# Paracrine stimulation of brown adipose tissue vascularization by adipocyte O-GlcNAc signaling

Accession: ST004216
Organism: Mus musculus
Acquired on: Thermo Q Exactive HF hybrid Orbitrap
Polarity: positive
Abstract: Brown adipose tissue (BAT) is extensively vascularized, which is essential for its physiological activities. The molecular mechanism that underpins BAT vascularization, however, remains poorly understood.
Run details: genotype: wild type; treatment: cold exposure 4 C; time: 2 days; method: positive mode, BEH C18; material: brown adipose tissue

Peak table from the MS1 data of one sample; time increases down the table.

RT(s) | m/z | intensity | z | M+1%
383 | 143.959 | 1.8e6 | - | -
383 | 214.180 | 1.6e6 | 1 | 11
383 | 236.162 | 7.4e5 | - | -
384 | 73.065 | 3.6e6 | - | -
384 | 179.107 | 4.3e5 | - | -
385 | 134.997 | 7.6e5 | - | -
385 | 215.128 | 4.1e5 | - | -
385 | 237.110 | 3.5e5 | - | -
386 | 229.141 | 2.2e6 | - | -
386 | 256.040 | 1.8e6 | 1 | 12
386 | 234.058 | 1.7e6 | 1 | 12
386 | 161.012 | 1.3e6 | - | -
386 | 93.057 | 1.1e6 | 1 | 6
386 | 251.085 | 3.7e5 | - | -
387 | 117.091 | 1.1e6 | 1 | 7
387 | 218.175 | 3.3e5 | - | -
388 | 209.117 | 2.5e6 | 1 | 13
388 | 231.099 | 1.1e6 | 1 | 12
388 | 135.081 | 6.1e5 | 1 | 11
388 | 332.243 | 4.0e5 | 1 | 20
388 | 84.960 | 5.0e6 | - | -
388 | 73.065 | 3.6e6 | - | -
388 | 91.039 | 1.8e6 | - | -
389 | 278.063 | 5.0e5 | 1 | 8
389 | 141.959 | 3.9e6 | - | -
389 | 118.086 | 2.8e6 | - | -
389 | 143.959 | 1.8e6 | - | -
389 | 167.162 | 5.2e5 | - | -
390 | 87.081 | 2.6e6 | - | -
390 | 143.143 | 6.5e5 | - | -
390 | 132.958 | 3.1e6 | 1 | 3
391 | 134.997 | 8.1e5 | - | -
393 | 312.217 | 3.7e5 | - | -
393 | 290.178 | 3.3e5 | - | -
393 | 181.086 | 3.2e5 | - | -
395 | 106.964 | 5.0e5 | - | -
395 | 125.986 | 4.6e5 | - | -
395 | 84.960 | 5.1e6 | - | -
396 | 134.997 | 7.9e5 | - | -
396 | 159.117 | 3.8e5 | - | -
397 | 84.960 | 5.0e6 | - | -
397 | 141.959 | 3.6e6 | - | -
397 | 225.110 | 4.6e5 | - | -
397 | 177.091 | 4.4e5 | - | -
397 | 203.128 | 3.8e5 | - | -
398 | 261.110 | 4.1e5 | - | -
398 | 134.997 | 8.0e5 | - | -
398 | 163.075 | 4.5e5 | - | -
399 | 84.960 | 5.2e6 | - | -
399 | 132.958 | 3.0e6 | - | -
399 | 118.086 | 2.7e6 | - | -
399 | 143.959 | 1.7e6 | - | -
399 | 150.113 | 1.5e6 | - | -
399 | 325.248 | 8.7e5 | 1 | 19
399 | 347.230 | 5.9e5 | - | -
399 | 212.165 | 1.3e6 | - | -
399 | 230.175 | 1.0e6 | 1 | 11
399 | 152.969 | 7.3e5 | - | -
399 | 252.157 | 5.2e5 | - | -
401 | 116.986 | 3.8e6 | - | -
401 | 73.065 | 3.6e6 | - | -
401 | 149.972 | 4.2e5 | - | -
402 | 99.935 | 4.0e5 | - | -
402 | 241.141 | 3.4e5 | - | -
402 | 264.207 | 3.9e5 | - | -
403 | 141.959 | 3.7e6 | - | -
403 | 268.188 | 1.9e6 | 1 | 14
403 | 236.162 | 1.8e6 | 1 | 10
403 | 399.178 | 3.6e5 | 1 | 25
403 | 377.196 | 3.5e5 | 1 | 20
404 | 73.065 | 3.7e6 | - | -
404 | 132.958 | 3.1e6 | - | -
404 | 229.141 | 2.5e6 | - | -
404 | 91.039 | 1.7e6 | - | -
404 | 209.117 | 6.5e5 | 1 | 11
405 | 163.075 | 3.4e6 | 1 | 11
405 | 143.959 | 1.8e6 | - | -
405 | 144.138 | 1.6e6 | 1 | 9
405 | 161.012 | 1.5e6 | - | -
405 | 136.954 | 4.8e5 | - | -
405 | 125.986 | 4.7e5 | - | -
405 | 135.081 | 4.1e6 | 1 | 16
405 | 73.065 | 3.7e6 | - | -
405 | 337.198 | 1.2e6 | 1 | 19
405 | 349.237 | 4.0e5 | - | -
406 | 149.096 | 2.4e6 | 1 | 11
406 | 86.953 | 3.3e5 | - | -
406 | 248.168 | 2.9e6 | 1 | 13
406 | 107.086 | 1.1e6 | 1 | 8
406 | 231.141 | 5.8e5 | - | -
406 | 191.107 | 4.2e5 | - | -
407 | 216.196 | 1.9e6 | 1 | 14
407 | 134.997 | 8.5e5 | - | -
407 | 238.178 | 8.3e5 | - | -
407 | 168.981 | 3.5e5 | - | -
408 | 73.065 | 3.6e6 | - | -
408 | 150.113 | 1.6e6 | - | -
408 | 290.269 | 7.5e5 | 1 | 19
409 | 166.985 | 8.6e5 | - | -
409 | 125.986 | 4.8e5 | - | -
410 | 261.110 | 5.3e6 | 1 | 14
410 | 239.128 | 2.5e6 | 1 | 13
410 | 284.186 | 3.6e5 | 1 | 17
411 | 132.958 | 2.9e6 | - | -
411 | 134.997 | 8.7e5 | - | -
411 | 164.985 | 6.7e5 | - | -
411 | 257.222 | 5.1e5 | - | -
411 | 691.965 | 3.5e5 | - | -
412 | 202.217 | 5.8e5 | - | -
413 | 141.959 | 3.7e6 | - | -
413 | 118.086 | 2.6e6 | - | -
413 | 87.081 | 2.4e6 | - | -
414 | 176.985 | 6.3e5 | - | -
415 | 248.165 | 7.1e5 | - | -
415 | 270.146 | 3.4e5 | - | -
415 | 73.065 | 3.6e6 | - | -
415 | 91.039 | 1.7e6 | - | -
415 | 228.196 | 8.8e5 | 1 | 12
415 | 250.178 | 4.0e5 | - | -
415 | 153.127 | 3.6e5 | - | -
416 | 245.078 | 2.3e6 | 1 | 14
416 | 143.959 | 1.9e6 | - | -
416 | 150.113 | 1.7e6 | - | -
417 | 149.023 | 3.4e6 | 1 | 8
417 | 177.055 | 2.5e6 | 1 | 10
417 | 223.097 | 1.7e6 | 1 | 12
417 | 232.191 | 3.1e6 | 1 | 13
417 | 132.958 | 2.8e6 | - | -
417 | 229.141 | 2.6e6 | - | -
417 | 254.173 | 1.5e6 | 1 | 13
417 | 347.221 | 1.5e6 | 1 | 22
417 | 184.170 | 5.1e5 | - | -
417 | 369.203 | 3.8e5 | - | -
418 | 127.035 | 5.9e5 | - | -
418 | 134.997 | 9.2e5 | - | -
420 | 181.122 | 5.5e5 | - | -
420 | 199.133 | 3.6e5 | - | -
420 | 116.986 | 4.2e6 | - | -
420 | 134.997 | 9.1e5 | - | -
420 | 115.037 | 4.1e5 | - | -
421 | 229.141 | 2.6e6 | - | -
421 | 143.959 | 1.9e6 | - | -
421 | 244.227 | 6.4e5 | 1 | 12
421 | 230.211 | 4.7e5 | 1 | 13
421 | 241.120 | 4.5e5 | - | -
421 | 183.117 | 4.2e5 | - | -
423 | 102.970 | 4.7e5 | - | -
423 | 141.959 | 3.9e6 | - | -
423 | 161.012 | 1.6e6 | - | -
423 | 213.149 | 4.4e5 | - | -
424 | 307.096 | 5.6e5 | 1 | 17
426 | 180.136 | 1.1e6 | 1 | 9
427 | 225.149 | 4.3e5 | - | -
427 | 318.279 | 4.3e5 | - | -
427 | 116.986 | 4.0e6 | - | -
427 | 73.065 | 3.6e6 | - | -
427 | 245.115 | 3.5e6 | 1 | 13
427 | 240.159 | 2.2e6 | 1 | 14
427 | 107.049 | 5.8e5 | - | -
427 | 307.085 | 4.9e5 | 1 | 18
427 | 247.130 | 3.4e5 | - | -
428 | 141.959 | 4.0e6 | - | -
428 | 266.173 | 2.8e6 | 1 | 14
428 | 140.068 | 3.9e5 | - | -
429 | 332.221 | 1.9e6 | 1 | 17
429 | 125.986 | 6.9e5 | - | -
429 | 268.154 | 4.6e5 | - | -
430 | 143.959 | 2.1e6 | - | -
430 | 195.138 | 6.9e5 | 1 | 12
430 | 235.130 | 6.7e5 | - | -
431 | 274.183 | 1.2e6 | 1 | 16
431 | 382.154 | 8.6e5 | 1 | 15
431 | 125.986 | 7.0e5 | - | -
431 | 195.102 | 6.4e5 | 1 | 11
431 | 255.159 | 5.1e5 | - | -
431 | 316.194 | 4.7e5 | - | -
431 | 282.204 | 4.4e6 | 1 | 16
431 | 229.141 | 2.9e6 | - | -
431 | 273.254 | 4.8e5 | 1 | 15
432 | 250.178 | 3.0e6 | 1 | 15
432 | 179.107 | 1.3e6 | 1 | 13
432 | 193.159 | 5.8e5 | 1 | 15
432 | 211.169 | 5.2e5 | 1 | 12
432 | 175.148 | 3.3e5 | - | -
433 | 253.107 | 1.0e6 | 1 | 10
433 | 275.089 | 6.3e5 | 1 | 12
433 | 235.096 | 5.0e5 | - | -
433 | 73.065 | 5.3e6 | - | -
433 | 103.075 | 1.9e6 | 1 | 5
433 | 199.131 | 1.2e6 | 1 | 9
433 | 89.060 | 6.7e5 | - | -
433 | 85.065 | 4.3e5 | - | -
433 | 141.089 | 3.5e5 | - | -
434 | 141.959 | 4.1e6 | - | -
434 | 279.093 | 1.0e6 | 1 | 19
434 | 509.353 | 9.3e5 | 1 | 29
434 | 174.128 | 5.4e5 | 1 | 13
434 | 203.107 | 3.6e5 | - | -
435 | 102.970 | 4.5e5 | - | -
435 | 504.321 | 3.9e5 | 1 | 30
